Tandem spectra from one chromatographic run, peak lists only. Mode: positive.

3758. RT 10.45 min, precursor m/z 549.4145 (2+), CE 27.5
81.0706:22,
83.0862:18,
89.0604:26,
95.0861:29,
109.1016:19,
133.0861:22,
355.2847:47,
377.2669:40,
383.3159:26,
549.4134:100

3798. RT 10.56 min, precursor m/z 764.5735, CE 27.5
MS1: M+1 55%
74.0972:2,
102.1283:100

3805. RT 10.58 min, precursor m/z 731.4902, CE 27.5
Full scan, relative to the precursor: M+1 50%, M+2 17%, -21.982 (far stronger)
69.0456:100

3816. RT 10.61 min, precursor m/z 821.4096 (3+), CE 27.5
521.4577:3,
522.4608:5,
548.4764:4,
549.4890:2,
550.4918:4,
576.5079:2,
685.4360:100,
726.4629:3,
745.4933:4

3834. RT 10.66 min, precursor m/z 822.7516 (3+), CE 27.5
211.2063:4,
265.2532:6,
523.4731:65,
549.4888:95,
551.5038:17,
577.5200:52,
685.4364:7,
686.4398:100,
687.4456:4,
746.5002:4

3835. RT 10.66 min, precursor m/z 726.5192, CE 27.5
57.0708:3,
71.0863:4,
81.0706:3,
85.1018:2,
89.0603:3,
95.0862:7,
96.9636:3,
109.1018:2,
453.3581:5,
685.4365:100

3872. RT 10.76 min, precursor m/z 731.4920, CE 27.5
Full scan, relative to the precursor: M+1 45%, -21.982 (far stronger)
69.0455:100,
495.2677:2

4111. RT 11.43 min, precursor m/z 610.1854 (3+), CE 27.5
239.0953:34,
285.0104:21,
299.0621:32,
311.2584:22,
313.2743:13,
339.2899:19,
355.0703:100,
373.0803:9,
415.1283:24,
575.5044:52

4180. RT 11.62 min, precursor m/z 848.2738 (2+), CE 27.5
285.0102:27,
299.0622:38,
355.0704:100,
359.0290:50,
415.1283:23,
429.0894:17,
549.4890:73,
575.5043:50,
577.5199:34,
603.5359:16

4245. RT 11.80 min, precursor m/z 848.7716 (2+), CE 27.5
121.1016:7,
123.1172:7,
135.1172:8,
237.2216:7,
265.2531:10,
355.0704:8,
549.4890:100,
575.5046:65,
577.5201:49,
603.5357:20

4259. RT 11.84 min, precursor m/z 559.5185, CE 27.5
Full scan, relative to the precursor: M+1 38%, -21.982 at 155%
559.4283:1,
559.4465:1,
559.5186:100,
559.5912:1,
559.6089:1

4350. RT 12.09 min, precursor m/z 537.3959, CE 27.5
254.2483:3,
281.2954:27,
282.2795:100,
299.3060:26,
537.3957:28

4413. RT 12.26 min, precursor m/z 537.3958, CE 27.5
57.0708:3,
71.0863:3,
81.0705:2,
85.1018:2,
95.0861:3,
281.2955:24,
282.2795:100,
299.3060:23,
537.3958:44

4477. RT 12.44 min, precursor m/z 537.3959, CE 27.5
57.0707:4,
71.0861:3,
81.0706:3,
95.0862:3,
96.9642:2,
281.2955:26,
282.2794:100,
299.3062:26,
537.3959:56

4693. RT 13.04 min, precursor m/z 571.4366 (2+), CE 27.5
87.0446:12,
89.0604:100,
96.9650:45,
97.1018:10,
133.0862:89,
134.0896:15,
149.1174:14,
164.9209:15,
177.1126:29,
513.0945:16

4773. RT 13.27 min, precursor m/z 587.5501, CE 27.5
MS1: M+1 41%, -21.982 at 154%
96.9626:1,
587.5499:100

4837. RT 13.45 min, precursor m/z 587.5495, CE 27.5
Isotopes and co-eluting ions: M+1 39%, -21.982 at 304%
96.9649:1,
587.5499:100

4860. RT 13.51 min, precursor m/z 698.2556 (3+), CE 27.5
149.0452:12,
167.0558:26,
221.0846:16,
225.0433:56,
239.0953:100,
281.1424:17,
295.1037:35,
299.0622:45,
369.1224:25,
425.3268:13

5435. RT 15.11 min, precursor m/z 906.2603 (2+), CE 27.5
167.0558:22,
225.0433:37,
239.0953:61,
285.0101:21,
299.0622:59,
355.0703:79,
359.0288:100,
415.1281:20,
419.0865:26,
429.0895:43

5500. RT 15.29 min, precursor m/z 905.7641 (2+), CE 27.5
135.1171:51,
239.0953:53,
299.0623:47,
355.0703:68,
359.0289:75,
575.5046:51,
576.5079:92,
604.5388:60,
605.5494:58,
606.5543:100

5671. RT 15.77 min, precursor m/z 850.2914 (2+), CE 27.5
167.0558:33,
225.0432:49,
239.0953:87,
240.0955:33,
241.0916:49,
301.0589:28,
549.4886:35,
550.4922:33,
551.5039:50,
577.5197:100

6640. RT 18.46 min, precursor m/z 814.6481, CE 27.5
57.0708:89,
69.0707:84,
71.0863:52,
81.0705:91,
83.0861:64,
95.0861:100,
96.9632:95,
96.9660:65,
135.1171:75,
534.5243:54

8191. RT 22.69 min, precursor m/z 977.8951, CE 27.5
90.0920:15,
90.9772:2,
95.0861:2,
101.0842:2,
101.0880:4,
603.5356:7,
605.5511:12,
625.5172:11,
627.5329:17,
909.7894:100

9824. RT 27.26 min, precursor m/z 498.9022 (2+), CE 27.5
89.0604:6,
90.9773:52,
95.0861:3,
96.9651:3,
120.9875:3,
133.0863:3,
158.9644:84,
226.9518:100,
371.1634:4,
439.2447:2

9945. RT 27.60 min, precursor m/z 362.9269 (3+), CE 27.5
89.0603:7,
90.9773:100,
96.9630:3,
133.0861:6,
139.0425:6,
149.0237:6,
158.9644:96,
195.1229:3,
226.9518:20,
251.0470:9

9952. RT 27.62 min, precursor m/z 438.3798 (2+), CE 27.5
80.9486:35,
89.0604:82,
90.9772:23,
107.9673:22,
133.0863:100,
149.1175:13,
158.9642:16,
177.1125:17,
216.9232:26,
239.1493:78

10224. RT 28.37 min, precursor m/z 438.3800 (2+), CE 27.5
80.9486:37,
89.0604:76,
90.9773:28,
107.9673:22,
133.0863:100,
149.1176:12,
158.9645:21,
177.1124:14,
216.9232:29,
239.1492:82

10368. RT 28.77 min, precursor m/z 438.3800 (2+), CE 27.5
80.9485:39,
89.0603:84,
90.9773:23,
107.9673:30,
133.0862:100,
149.1176:15,
158.9643:19,
177.1123:18,
216.9229:30,
239.1492:85

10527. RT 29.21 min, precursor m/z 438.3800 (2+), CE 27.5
65.7163:21,
80.9486:37,
89.0604:75,
90.9773:25,
107.9673:23,
133.0863:100,
158.9643:18,
177.1124:21,
216.9231:31,
239.1493:72

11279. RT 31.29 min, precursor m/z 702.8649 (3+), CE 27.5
158.9644:13,
226.9519:100,
294.9394:5,
362.9268:16,
430.9146:3

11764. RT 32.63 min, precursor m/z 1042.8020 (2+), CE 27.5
158.9643:11,
226.9518:100,
294.9394:13,
362.9268:79,
430.9147:75,
498.9021:15,
566.8898:9,
634.8771:5,
702.8641:5,
770.8503:3

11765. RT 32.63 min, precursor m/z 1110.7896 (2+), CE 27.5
158.9643:12,
226.9518:100,
294.9394:16,
362.9267:92,
430.9146:98,
498.9021:26,
566.8894:16,
634.8766:8,
702.8632:6,
770.8517:4

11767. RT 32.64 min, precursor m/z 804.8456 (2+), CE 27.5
158.9644:29,
226.9518:100,
270.9778:2,
294.9392:8,
362.9267:40,
430.9146:39,
498.9021:10,
505.3901:4,
566.8893:7,
634.8769:3

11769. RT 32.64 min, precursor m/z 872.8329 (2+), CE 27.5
158.9644:30,
226.9518:100,
362.9268:42,
430.9147:49,
498.9023:16,
566.8894:13,
573.4890:16,
575.5043:25,
599.5045:7,
601.5198:12

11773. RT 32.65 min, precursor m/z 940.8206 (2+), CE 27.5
158.9644:32,
226.9518:100,
294.9396:8,
362.9268:47,
430.9146:56,
498.9021:19,
566.8898:21,
634.8770:11,
702.8641:11,
770.8519:6

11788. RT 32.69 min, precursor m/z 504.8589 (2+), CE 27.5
96.9638:2,
164.9207:19,
232.9083:100,
300.8958:81,
368.8831:6

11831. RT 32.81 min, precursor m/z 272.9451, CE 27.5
90.9773:100,
96.9630:4,
204.9575:2

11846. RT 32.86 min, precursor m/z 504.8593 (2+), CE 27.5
89.0603:3,
96.9636:2,
164.9206:19,
213.1122:4,
231.1230:2,
232.9082:100,
300.8957:77,
313.2740:3,
368.8224:26,
368.8832:5

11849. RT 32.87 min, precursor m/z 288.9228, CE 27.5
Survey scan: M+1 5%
90.9773:100,
220.9350:11

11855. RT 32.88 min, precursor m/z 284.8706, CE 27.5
71.0863:2,
164.9209:100

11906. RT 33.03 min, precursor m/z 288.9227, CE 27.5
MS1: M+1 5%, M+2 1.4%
90.9773:100,
220.9349:13

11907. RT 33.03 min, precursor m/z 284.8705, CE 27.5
65.9347:4,
95.0861:3,
164.9208:100

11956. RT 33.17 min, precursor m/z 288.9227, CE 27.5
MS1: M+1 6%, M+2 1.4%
90.9773:100,
96.9644:5,
220.9350:12

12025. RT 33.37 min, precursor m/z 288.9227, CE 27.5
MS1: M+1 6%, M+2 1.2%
90.9773:100,
220.9349:12

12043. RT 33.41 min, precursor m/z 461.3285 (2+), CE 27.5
89.0604:100,
96.9643:56,
107.0859:17,
121.1017:18,
133.0862:90,
135.1171:91,
149.1174:16,
149.1328:15,
177.1124:15,
191.1796:21

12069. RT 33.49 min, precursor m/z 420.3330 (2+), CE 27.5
65.5468:48,
89.0604:25,
90.9772:18,
95.0862:17,
121.1017:19,
133.0864:17,
135.1172:76,
151.0968:18,
191.1798:31,
195.1230:100

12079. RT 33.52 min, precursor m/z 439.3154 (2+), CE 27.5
65.6351:50,
81.0706:44,
83.0861:21,
89.0603:100,
96.9630:20,
109.1016:20,
133.0862:78,
135.1171:77,
177.1124:23,
191.1798:24

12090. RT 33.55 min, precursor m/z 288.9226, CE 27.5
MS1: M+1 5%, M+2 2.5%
90.9773:100,
96.9630:3,
220.9349:14

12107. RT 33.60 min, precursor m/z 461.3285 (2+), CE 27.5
87.0447:12,
89.0603:100,
96.9651:27,
107.0861:13,
121.1016:16,
133.0862:88,
135.1171:72,
149.1176:15,
177.1125:20,
191.1799:21

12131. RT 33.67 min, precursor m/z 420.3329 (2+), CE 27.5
65.9497:25,
89.0603:33,
95.0861:26,
109.1017:23,
121.1015:17,
133.0862:29,
135.1171:100,
151.0968:22,
191.1795:38,
195.1230:96

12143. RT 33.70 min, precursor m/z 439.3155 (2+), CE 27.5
66.0566:19,
66.0586:26,
81.0705:37,
89.0603:100,
109.1017:20,
121.1015:20,
133.0862:81,
135.1171:83,
177.1125:24,
191.1799:21

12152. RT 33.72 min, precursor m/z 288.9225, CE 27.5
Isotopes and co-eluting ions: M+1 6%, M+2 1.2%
90.9772:100,
220.9348:11

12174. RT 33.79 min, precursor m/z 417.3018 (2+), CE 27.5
89.0603:100,
96.9645:51,
121.1014:13,
133.0862:83,
135.1171:80,
149.1176:16,
177.1128:20,
191.1799:22,
239.1493:14,
296.8639:16

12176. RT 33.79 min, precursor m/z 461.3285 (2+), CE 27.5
66.2863:24,
89.0603:100,
96.9634:17,
107.0860:17,
121.1014:17,
133.0862:90,
135.1172:75,
177.1123:33,
191.1798:19,
426.3293:16

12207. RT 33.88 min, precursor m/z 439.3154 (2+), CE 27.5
66.0586:34,
81.0705:33,
83.0863:22,
89.0604:100,
95.0862:19,
133.0863:96,
135.1172:75,
149.1176:16,
177.1126:23,
191.1798:18

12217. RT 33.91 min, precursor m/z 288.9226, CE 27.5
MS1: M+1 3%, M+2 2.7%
90.9773:100,
220.9350:11

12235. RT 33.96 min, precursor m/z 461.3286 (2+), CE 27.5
66.1942:39,
89.0603:100,
96.9650:10,
119.0861:11,
121.1016:19,
133.0862:94,
135.1171:79,
149.1175:14,
177.1127:15,
191.1799:13

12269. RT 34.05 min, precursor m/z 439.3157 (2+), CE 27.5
66.2894:30,
81.0706:31,
83.0862:24,
89.0604:99,
109.1017:21,
121.1016:24,
133.0862:100,
135.1171:89,
177.1125:28,
191.1798:26

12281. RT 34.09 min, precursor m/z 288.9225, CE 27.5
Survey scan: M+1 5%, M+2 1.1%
90.9773:100,
96.9641:5,
220.9348:12

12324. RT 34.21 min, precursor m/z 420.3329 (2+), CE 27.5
65.9501:18,
89.0604:36,
95.0861:23,
109.1017:19,
121.1016:18,
133.0862:24,
135.1171:84,
153.1276:26,
191.1797:52,
195.1231:100

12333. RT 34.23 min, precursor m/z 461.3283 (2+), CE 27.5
66.2893:27,
80.9485:14,
89.0604:92,
96.9634:15,
121.1016:24,
133.0862:100,
135.1172:80,
149.1175:21,
177.1123:27,
191.1798:20

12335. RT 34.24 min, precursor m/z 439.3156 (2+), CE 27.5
65.7453:43,
81.0706:34,
83.0863:19,
89.0604:100,
96.9632:22,
107.0861:21,
133.0862:85,
135.1171:70,
177.1125:22,
371.1634:26

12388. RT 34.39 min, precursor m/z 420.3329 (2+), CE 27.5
83.0863:17,
89.0604:35,
95.0861:22,
121.1015:21,
133.0862:24,
135.1172:94,
151.0967:18,
153.1276:24,
191.1798:44,
195.1231:100

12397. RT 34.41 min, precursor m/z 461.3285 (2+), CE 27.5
66.2890:35,
80.9486:20,
89.0604:91,
107.0861:17,
121.1017:16,
133.0862:100,
135.1172:82,
149.1174:16,
177.1127:24,
191.1800:25

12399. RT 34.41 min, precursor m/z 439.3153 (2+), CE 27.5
66.1956:32,
81.0706:40,
89.0604:100,
95.0860:27,
121.1016:21,
133.0863:96,
135.1171:93,
177.1128:26,
191.1798:24,
371.1634:34

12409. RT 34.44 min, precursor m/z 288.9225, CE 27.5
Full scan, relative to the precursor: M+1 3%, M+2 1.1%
90.9773:100,
220.9349:11

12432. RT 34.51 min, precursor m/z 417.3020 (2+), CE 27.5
66.2880:22,
89.0603:81,
96.9649:21,
107.0860:17,
121.1015:17,
133.0862:100,
135.1171:82,
177.1127:21,
191.1796:16,
283.1759:21

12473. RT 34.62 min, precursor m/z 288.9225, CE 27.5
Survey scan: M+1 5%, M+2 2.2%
90.9773:100,
220.9348:11

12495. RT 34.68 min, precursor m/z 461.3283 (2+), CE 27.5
80.9486:15,
89.0603:100,
96.9626:24,
96.9661:15,
121.1016:19,
133.0863:98,
135.1171:77,
149.1174:20,
177.1124:24,
191.1798:19

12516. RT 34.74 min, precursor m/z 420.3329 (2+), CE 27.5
83.0862:19,
89.0604:29,
95.0862:26,
109.1017:18,
121.1016:19,
133.0862:23,
135.1172:100,
153.1278:21,
191.1797:45,
195.1231:97

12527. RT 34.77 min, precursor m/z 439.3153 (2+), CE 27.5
66.1953:31,
81.0705:31,
83.0862:24,
89.0603:100,
96.9641:19,
109.1017:19,
133.0862:90,
135.1171:77,
177.1125:27,
371.1638:25

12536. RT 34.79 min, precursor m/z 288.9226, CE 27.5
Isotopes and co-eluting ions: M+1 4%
90.9773:100,
220.9349:12

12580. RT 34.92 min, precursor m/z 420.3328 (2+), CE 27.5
65.9515:21,
89.0604:32,
95.0862:26,
121.1016:18,
133.0862:23,
135.1172:100,
151.0971:18,
153.1277:20,
191.1797:42,
195.1231:95

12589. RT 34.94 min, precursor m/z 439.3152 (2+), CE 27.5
66.2898:26,
81.0706:36,
83.0862:21,
89.0604:83,
121.1017:23,
133.0863:100,
135.1171:82,
177.1126:24,
191.1800:26,
371.1636:39

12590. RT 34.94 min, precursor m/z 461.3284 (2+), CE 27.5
66.4603:22,
83.0863:13,
89.0604:100,
107.0860:15,
121.1016:17,
133.0863:97,
135.1172:70,
149.1177:14,
177.1125:20,
191.1796:22

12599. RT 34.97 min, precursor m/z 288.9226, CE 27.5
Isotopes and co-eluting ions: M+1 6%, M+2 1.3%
90.9773:100,
96.9631:3,
220.9349:14

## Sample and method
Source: Homo sapiens
Acquired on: Thermo Q Exactive Orbitrap
This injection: clinical group: healthy; extract: hexane phase (neutral lipids); material: adipose tissue; chromatography: Reversed phase; Thermo Accucore C18 (150 x 2.1mm,2.6um); sample source: Gluteal WAT
Project: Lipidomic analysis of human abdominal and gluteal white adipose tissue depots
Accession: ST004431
